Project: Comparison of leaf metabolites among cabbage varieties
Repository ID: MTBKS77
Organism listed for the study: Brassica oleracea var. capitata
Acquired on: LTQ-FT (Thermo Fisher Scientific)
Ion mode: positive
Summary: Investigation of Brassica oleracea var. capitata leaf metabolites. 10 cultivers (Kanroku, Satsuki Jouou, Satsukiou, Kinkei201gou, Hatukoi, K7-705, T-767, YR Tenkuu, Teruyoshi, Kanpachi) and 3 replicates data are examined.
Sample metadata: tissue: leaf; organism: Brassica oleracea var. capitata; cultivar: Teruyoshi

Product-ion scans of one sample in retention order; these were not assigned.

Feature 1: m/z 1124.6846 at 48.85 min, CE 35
994.6033:53
995.6211:70
1038.5840:49
1065.6752:762
1066.6689:1000
1096.7484:40
1105.7028:163
1106.6770:259

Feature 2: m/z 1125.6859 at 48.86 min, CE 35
995.6489:67
996.6990:66
1039.6572:43
1066.5867:940
1067.6108:1000
1097.7561:40
1106.6687:195
1107.6555:264

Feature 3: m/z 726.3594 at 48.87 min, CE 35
446.7369:85
514.3214:157
572.5479:164
596.5186:200
608.3643:572
609.4326:418
612.4480:107
613.4332:1000
627.4402:375
628.4980:89
637.2986:107
693.2562:113
706.6528:109
707.5739:354

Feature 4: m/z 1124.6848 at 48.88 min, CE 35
994.6111:51
995.6428:72
1065.6626:541
1066.6326:1000
1105.8381:148
1106.6643:210

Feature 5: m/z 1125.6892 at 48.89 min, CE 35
995.6312:90
996.6250:56
1038.6421:44
1066.0300:205
1066.7180:1000
1067.6384:868
1096.6134:51
1106.6331:267
1107.7759:262

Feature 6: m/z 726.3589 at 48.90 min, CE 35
338.1851:131
494.6699:105
520.6990:69
585.3065:77
595.3961:99
608.1895:339
609.2621:1000
612.7612:336
613.4828:797
614.4194:255
627.1817:192
631.4009:59
707.4351:197
708.1339:93

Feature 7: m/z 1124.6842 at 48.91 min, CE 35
994.5435:65
995.6282:67
1038.6832:40
1065.6678:865
1066.6367:1000
1105.6733:185
1106.6077:268

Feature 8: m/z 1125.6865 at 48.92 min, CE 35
995.6578:59
996.6307:78
1066.5634:1000
1067.6375:975
1106.6317:218
1107.6528:225

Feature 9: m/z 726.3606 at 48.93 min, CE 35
268.3048:95
296.1202:110
351.3027:93
370.1636:81
596.5120:75
608.3542:282
609.3019:575
612.5211:143
613.4221:1000
614.4541:204
627.3893:432
628.5220:105
707.1513:272
708.2744:190

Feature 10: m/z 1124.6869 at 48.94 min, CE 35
994.5713:76
995.5972:56
1065.6719:1000
1066.6490:819
1105.6487:242
1106.6597:207

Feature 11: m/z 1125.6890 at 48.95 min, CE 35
995.7047:58
996.6309:56
1039.6426:43
1066.6375:1000
1067.6564:977
1097.6615:43
1106.6594:219
1107.6910:254

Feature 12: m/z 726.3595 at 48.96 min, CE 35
321.3589:83
372.0842:120
453.1911:74
486.4866:149
578.2288:132
585.3189:126
595.9427:119
597.4688:174
608.2761:376
609.3601:1000
613.2825:580
614.5180:699
627.4205:361
664.5335:92

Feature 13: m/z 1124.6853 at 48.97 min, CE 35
994.5687:62
995.7046:63
1065.6219:748
1066.6274:1000
1105.6960:177
1106.7173:275

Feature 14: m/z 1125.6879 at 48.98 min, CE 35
995.6024:56
996.6763:55
1066.5616:950
1067.6421:1000
1097.7386:43
1106.6091:197
1107.6677:287

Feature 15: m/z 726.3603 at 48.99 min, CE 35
595.4267:148
607.9692:362
608.5776:110
609.3741:376
613.4293:1000
614.5621:230
622.6246:91
627.3744:346
644.4782:86
648.5750:108
695.1978:149
707.4067:414
708.3583:277
711.6905:94

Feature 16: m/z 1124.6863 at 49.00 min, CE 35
994.5566:85
995.6586:83
1038.6106:42
1065.6472:916
1066.6218:1000
1096.6384:40
1105.6964:228
1106.6628:260

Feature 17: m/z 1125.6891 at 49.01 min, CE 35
995.5964:67
996.6573:73
1038.7185:43
1066.0549:227
1066.7130:1000
1067.6541:935
1106.7014:266
1107.7222:220

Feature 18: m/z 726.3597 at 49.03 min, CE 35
450.9172:98
536.9518:67
595.4528:103
597.4752:149
608.3234:551
609.2623:1000
612.5551:82
613.5301:689
614.5547:244
627.5021:227
628.8948:148
707.4961:381
708.4749:89
709.3951:179

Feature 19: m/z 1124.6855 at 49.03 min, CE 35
994.6086:68
995.5990:61
1065.6982:1000
1066.5990:875
1105.6919:214
1106.6589:230

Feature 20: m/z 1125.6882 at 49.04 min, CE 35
995.7983:43
996.6453:68
1066.5955:663
1067.6096:1000
1106.6373:121
1107.6219:277

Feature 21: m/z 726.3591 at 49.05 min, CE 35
523.2460:70
596.7355:175
597.4111:81
608.3041:432
609.3568:659
613.4495:1000
614.4702:196
615.5622:92
627.2920:343
628.5242:69
629.7187:80
640.8621:111
707.6286:261
708.6368:90

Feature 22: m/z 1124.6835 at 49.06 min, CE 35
994.5994:66
995.6123:66
1038.7030:42
1065.6354:950
1066.6582:1000
1105.6975:216
1106.6837:252

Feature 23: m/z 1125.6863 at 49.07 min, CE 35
995.6812:68
1066.5916:1000
1067.6407:634
1106.6749:217
1107.6880:175

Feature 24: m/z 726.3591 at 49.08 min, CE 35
318.1022:59
376.0053:66
541.6041:98
584.9310:60
585.7824:58
597.4361:71
608.4089:830
609.2928:831
613.3768:1000
614.4827:207
627.5613:306
628.3502:141
663.5256:68
707.4236:225

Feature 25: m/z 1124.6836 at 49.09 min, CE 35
994.5919:74
995.6442:69
1065.6903:990
1066.6528:1000
1105.6763:243
1106.6375:250

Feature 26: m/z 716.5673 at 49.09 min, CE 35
370.8336:211
479.1467:112
487.3990:104
503.2795:194
504.2568:101
554.5343:906
575.4757:676
604.5281:128
618.5673:1000
635.8693:188
641.3990:247
662.3785:85
699.1575:204
700.4791:102

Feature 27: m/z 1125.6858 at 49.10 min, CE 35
995.6277:72
1066.6166:1000
1067.6866:609
1106.7153:241
1107.6824:172

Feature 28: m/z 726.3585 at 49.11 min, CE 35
328.3362:109
597.2708:113
601.2109:175
608.2549:561
609.3344:469
613.2498:1000
614.3103:322
626.5207:163
627.4277:806
628.6595:213
693.4942:299
697.4134:98
707.2956:461
708.4861:651

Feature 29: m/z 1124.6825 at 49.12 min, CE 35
994.5974:72
995.5696:72
1065.6262:865
1066.6180:1000
1095.6229:41
1105.6855:216
1106.6663:283

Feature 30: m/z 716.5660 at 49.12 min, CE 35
373.3906:55
536.4398:58
545.6821:50
554.3783:1000
574.4417:42
575.4699:210
603.6467:57
604.5328:44
615.7315:70
618.4062:128
663.3188:70
698.7010:108

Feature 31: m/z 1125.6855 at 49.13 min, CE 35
995.6532:53
996.6016:48
1066.5237:1000
1067.6260:760
1106.6488:249
1107.6733:218

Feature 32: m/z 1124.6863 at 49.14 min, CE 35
994.5974:72
995.6855:68
1038.6296:45
1065.6907:942
1066.6439:1000
1096.6633:45
1105.6687:225
1106.7502:249

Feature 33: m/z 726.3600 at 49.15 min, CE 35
449.3815:94
488.0603:150
596.3817:165
597.0648:202
608.3145:163
609.3474:1000
612.8720:385
613.5239:623
614.3891:201
627.4816:355
628.4655:262
689.4131:106
707.3916:246
708.5776:308

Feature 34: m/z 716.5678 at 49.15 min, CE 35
309.3016:164
340.8963:385
370.9524:127
428.9213:286
473.3033:118
479.4714:139
520.4186:145
554.5161:1000
575.4916:877
599.4649:223
604.4932:537
684.2189:114
698.2766:194
700.4926:112

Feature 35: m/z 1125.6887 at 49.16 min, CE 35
995.6211:57
996.6115:57
1066.6144:1000
1067.6635:798
1106.6318:206
1107.6653:219

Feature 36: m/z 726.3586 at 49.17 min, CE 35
333.3282:115
419.3477:128
444.1929:101
539.6924:89
579.6310:119
585.4863:188
596.4825:137
608.3688:534
609.2515:1000
613.5257:756
614.4590:301
627.4880:269
633.9665:95
707.4809:121

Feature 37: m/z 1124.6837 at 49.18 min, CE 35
994.6245:86
995.6201:57
1037.6509:49
1065.6646:1000
1066.6278:958
1105.7159:257
1106.6831:267

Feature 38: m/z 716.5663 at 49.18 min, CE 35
429.1343:100
445.4704:187
460.5514:201
470.2853:111
521.1193:134
528.4913:104
536.6105:380
554.4360:1000
575.4372:308
604.4365:382
618.3371:302
671.3514:103
697.8948:119
698.8504:123

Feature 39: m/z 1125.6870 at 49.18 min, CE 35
995.6554:65
1066.6357:1000
1067.6226:636
1106.7095:224
1107.6796:177

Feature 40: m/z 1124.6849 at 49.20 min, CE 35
994.5774:73
995.6891:64
1037.6404:45
1065.6737:1000
1066.6367:872
1105.6285:225
1106.6168:235

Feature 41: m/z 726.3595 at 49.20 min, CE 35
323.2367:85
333.1111:51
356.3315:90
572.2686:88
597.5536:158
608.3951:297
609.3655:668
613.4194:1000
614.3277:48
627.3629:240
628.4791:264
707.3574:197
708.2968:116

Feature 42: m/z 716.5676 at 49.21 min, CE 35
355.3838:254
429.0077:640
437.1554:189
463.9487:209
506.4279:136
528.3296:138
554.3279:903
575.3039:762
586.6714:191
596.6331:391
604.4143:521
618.3810:1000
698.0236:158
698.6379:227

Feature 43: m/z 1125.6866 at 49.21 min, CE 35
995.6565:50
996.6077:93
1066.1443:172
1066.9177:1000
1067.7013:979
1106.6880:197
1107.7173:331

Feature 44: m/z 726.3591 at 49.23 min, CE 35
463.2035:136
466.1426:110
469.3739:239
474.2593:142
608.3167:449
609.3718:1000
613.3643:880
614.6584:274
627.4004:437
628.3886:121
636.1637:162
637.3686:144
645.7629:112
707.7879:138

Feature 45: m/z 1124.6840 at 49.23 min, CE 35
994.7883:54
995.7534:57
1065.6321:554
1066.6534:1000
1105.6534:124
1106.6326:235

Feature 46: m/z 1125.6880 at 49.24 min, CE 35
995.7000:53
996.6147:82
1066.6459:700
1067.6871:1000
1097.7319:41
1106.6687:134
1107.7124:270

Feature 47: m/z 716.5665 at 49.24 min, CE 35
355.1927:160
371.0922:130
407.8911:104
429.0057:435
444.9221:186
554.2359:331
575.4733:1000
604.3445:172
618.4016:801
652.1771:143
684.3522:106
689.0655:230
697.6082:117
699.4686:160

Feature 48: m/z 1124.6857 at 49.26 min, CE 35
994.5791:73
995.6187:70
1038.6365:54
1065.6204:842
1066.6318:1000
1096.6782:41
1105.6813:205
1106.6523:267

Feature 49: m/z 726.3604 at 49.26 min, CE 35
295.1928:136
529.3789:153
597.6876:136
608.2900:125
609.3689:504
613.3845:1000
614.3805:110
615.5823:129
627.2243:409
628.7196:200
677.0198:93
689.7819:124
707.5213:352
708.4684:244

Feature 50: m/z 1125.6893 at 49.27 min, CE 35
995.6199:71
996.5779:63
1038.6816:42
1066.0000:163
1066.6768:1000
1067.6770:940
1106.6094:255
1107.6331:250

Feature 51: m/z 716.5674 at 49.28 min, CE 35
325.0042:240
355.2923:157
429.2073:287
465.0742:155
485.5539:158
536.2722:250
554.3007:725
575.3657:1000
592.5965:146
598.0726:232
604.0256:249
618.1750:597
689.5228:262
698.4439:256

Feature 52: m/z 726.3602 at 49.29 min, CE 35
515.6816:106
560.6612:133
569.8159:152
608.5861:1000
609.2961:739
610.7867:112
613.3654:877
614.6871:142
627.3414:312
628.5213:123
641.7990:114
693.5629:101
697.7593:118
707.5992:257

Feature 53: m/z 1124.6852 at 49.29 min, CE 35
994.5546:63
995.6139:71
1065.6860:832
1066.6606:1000
1105.6859:183
1106.6484:262

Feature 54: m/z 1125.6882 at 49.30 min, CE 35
995.6841:47
996.6129:71
1039.6484:40
1066.6071:645
1067.6633:1000
1097.7947:42
1106.7032:130
1107.7878:265

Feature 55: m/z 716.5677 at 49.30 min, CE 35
245.2376:74
290.3073:83
340.9760:96
444.9838:72
449.3981:56
518.7655:78
536.6586:154
554.5234:418
575.5544:1000
589.4050:75
603.7715:192
604.4775:114
618.4475:326
658.5696:61

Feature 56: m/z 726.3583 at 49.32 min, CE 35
305.3157:109
332.9822:132
404.2838:130
443.7184:113
557.4300:226
597.5510:163
608.5676:412
609.3720:457
613.2529:1000
613.9394:133
627.9246:544
694.6053:185
707.5624:424
708.4609:149

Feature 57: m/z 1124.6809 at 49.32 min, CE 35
994.6409:85
995.7166:49
1065.6832:1000
1066.6390:861
1105.6637:207
1106.6721:222

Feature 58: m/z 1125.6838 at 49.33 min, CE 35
995.6201:55
996.6106:70
1066.5833:873
1067.6218:1000
1106.6409:186
1107.6376:278

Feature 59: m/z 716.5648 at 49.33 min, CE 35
282.2772:159
405.0805:143
428.9246:173
444.9457:253
554.4595:141
574.2247:145
575.5237:1000
603.9819:126
604.6171:125
618.3561:408
658.3442:197
686.4501:119
698.3116:339
700.5222:185

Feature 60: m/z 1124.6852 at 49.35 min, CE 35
994.5597:74
995.6268:65
1065.6538:1000
1066.6368:969
1105.6636:241
1106.6614:235

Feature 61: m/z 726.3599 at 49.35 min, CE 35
293.1501:102
311.9878:132
444.3229:130
515.4456:126
518.6838:95
540.5768:172
596.3769:168
608.7083:619
609.5998:866
612.4238:120
613.3501:1000
627.5106:807
689.4843:124
707.2397:377

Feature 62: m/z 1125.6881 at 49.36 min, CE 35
995.6276:72
996.6831:45
1065.9879:162
1066.6802:1000
1067.6450:663
1096.6177:44
1106.6257:255
1107.6670:170

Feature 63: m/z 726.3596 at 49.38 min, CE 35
243.1766:106
465.1902:95
585.5026:109
596.5551:127
608.1255:162
609.3749:647
612.9448:151
613.5505:1000
625.8212:107
627.1351:219
628.0016:243
628.6454:124
707.4147:316
708.2713:189

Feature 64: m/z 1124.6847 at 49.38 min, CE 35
994.5977:77
995.6433:54
1065.6597:1000
1066.6536:784
1105.6835:214
1106.6606:204

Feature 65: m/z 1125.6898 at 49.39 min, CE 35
995.4741:65
996.6414:43
1066.6016:1000
1067.6345:672
1106.6440:234
1107.6648:192

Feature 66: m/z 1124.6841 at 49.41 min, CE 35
994.5968:78
995.6421:58
1065.6819:1000
1066.6377:827
1105.6823:220
1106.6750:212

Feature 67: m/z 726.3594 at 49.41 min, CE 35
485.7491:160
587.3555:124
596.9733:92
608.3360:580
609.3699:1000
613.3057:630
614.4513:109
627.4133:366
628.6268:97
664.0473:147
695.2151:119
698.2191:150
707.4114:228
708.5483:162

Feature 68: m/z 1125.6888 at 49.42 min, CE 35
995.6263:68
996.6499:74
1065.8979:79
1066.6587:712
1067.6255:1000
1106.6438:173
1107.6383:265

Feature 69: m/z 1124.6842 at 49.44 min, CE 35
994.5710:72
995.5973:70
1065.5955:870
1066.6187:1000
1105.6089:211
1106.6213:273

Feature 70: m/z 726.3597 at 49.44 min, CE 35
469.4217:128
510.2301:119
587.1999:91
608.3730:1000
609.4276:436
611.7792:136
613.4903:867
614.4411:315
618.7913:200
627.5390:611
628.6832:127
707.4033:218
708.4054:304
713.0203:99

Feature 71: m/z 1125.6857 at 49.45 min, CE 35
995.6411:77
996.6788:62
1038.6199:45
1066.0546:165
1066.7205:1000
1067.6414:1000
1096.5980:42
1106.6581:279
1107.6542:278

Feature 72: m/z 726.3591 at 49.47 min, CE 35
497.6711:77
584.3028:107
595.6137:60
608.3555:108
609.3470:423
613.3774:1000
626.8206:55
627.7706:200
657.8384:97
680.4550:65
688.9162:74
695.0525:55
707.2226:208
707.9250:86

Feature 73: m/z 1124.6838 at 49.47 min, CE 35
994.5597:69
995.6598:91
1065.6744:1000
1066.6433:997
1096.6637:41
1105.6754:228
1106.6870:252

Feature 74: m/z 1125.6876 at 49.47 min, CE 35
995.6521:56
996.6807:47
1066.6152:1000
1067.6387:647
1106.6617:236
1107.6548:176

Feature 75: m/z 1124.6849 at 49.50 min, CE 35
994.6169:67
995.6433:58
1065.6716:1000
1066.6451:712
1095.6337:42
1105.6792:225
1106.6660:177

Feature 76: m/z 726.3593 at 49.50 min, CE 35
368.9559:65
419.1308:147
466.1150:69
506.3531:68
585.5053:60
596.4981:102
608.3090:571
609.3253:1000
613.3474:888
614.3652:80
627.4642:451
628.5237:165
694.7110:78
707.4287:197

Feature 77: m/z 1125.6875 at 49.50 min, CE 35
995.6447:41
996.7180:59
1066.6409:771
1067.6589:1000
1106.6692:140
1107.6921:247

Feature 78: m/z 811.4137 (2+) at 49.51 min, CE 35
666.1801:122
679.7773:216
680.3823:383
681.0611:113
722.7968:104
736.7076:1000
737.4289:254
788.2829:148
788.9841:64
793.2524:72
1065.5323:65
1164.5361:112
1165.5776:157
1222.5371:60

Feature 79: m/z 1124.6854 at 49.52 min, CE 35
994.5721:90
995.6232:77
1037.7584:44
1065.6421:1000
1066.6765:981
1095.6832:42
1105.6859:228
1106.6538:231

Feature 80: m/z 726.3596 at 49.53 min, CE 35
547.4297:40
608.4288:445
609.4072:441
613.4813:1000
614.3768:91
627.5601:218
628.3284:61
670.4980:87
689.3060:54
707.5275:102

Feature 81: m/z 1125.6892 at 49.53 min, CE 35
995.6337:80
996.6165:44
1065.8650:139
1066.6230:1000
1067.6492:659
1106.6511:285
1107.6609:169

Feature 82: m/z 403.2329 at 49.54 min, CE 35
157.0700:59
207.1360:51
267.1944:80
272.9897:178
275.1246:55
299.3258:71
329.1214:1000
334.7729:65
336.1297:42
361.2509:87
370.7701:49
382.6937:86
385.0686:79
388.0412:76

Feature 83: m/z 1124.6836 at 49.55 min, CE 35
994.6388:71
995.6299:76
1065.6615:1000
1066.6335:932
1095.6332:42
1105.7563:260
1106.6753:194

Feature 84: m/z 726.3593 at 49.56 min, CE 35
585.4207:77
594.8319:120
595.6727:93
596.5474:113
597.6751:204
608.5334:128
609.3522:602
613.3768:1000
614.3524:180
627.5942:418
628.7005:168
633.5536:114
707.4290:165
708.5799:166

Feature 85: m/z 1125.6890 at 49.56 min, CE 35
995.6238:52
996.6465:68
1039.7891:44
1066.1436:190
1066.7518:638
1067.6672:1000
1106.6831:163
1107.7229:274

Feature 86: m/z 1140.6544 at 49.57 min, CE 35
1011.6812:41
1081.6331:879
1082.5955:1000
1121.7036:337
1122.6392:399

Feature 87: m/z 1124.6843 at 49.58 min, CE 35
994.6190:85
995.6438:64
1065.6420:1000
1066.6492:978
1105.6555:237
1106.6488:261

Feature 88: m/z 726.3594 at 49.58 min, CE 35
236.9740:42
551.8412:51
597.7060:83
608.2696:458
609.2594:1000
613.2947:734
614.5591:191
623.2928:106
627.3303:469
628.3638:128
657.5392:83
707.0341:142
708.8155:58

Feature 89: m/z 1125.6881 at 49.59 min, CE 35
995.6495:69
996.6433:42
1066.0796:161
1066.7329:1000
1067.6362:652
1096.6680:45
1106.6306:253
1107.6735:179

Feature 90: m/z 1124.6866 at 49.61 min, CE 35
994.5911:81
995.6099:74
1038.6609:47
1065.6633:1000
1066.6622:955
1105.6827:233
1106.6583:239

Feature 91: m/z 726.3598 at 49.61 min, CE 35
347.2708:71
437.3558:78
595.6260:104
597.6038:101
608.2857:659
609.4142:774
612.5817:67
613.5110:1000
614.3687:111
627.5089:325
628.5286:79
670.4254:96
707.4807:271
708.6439:81
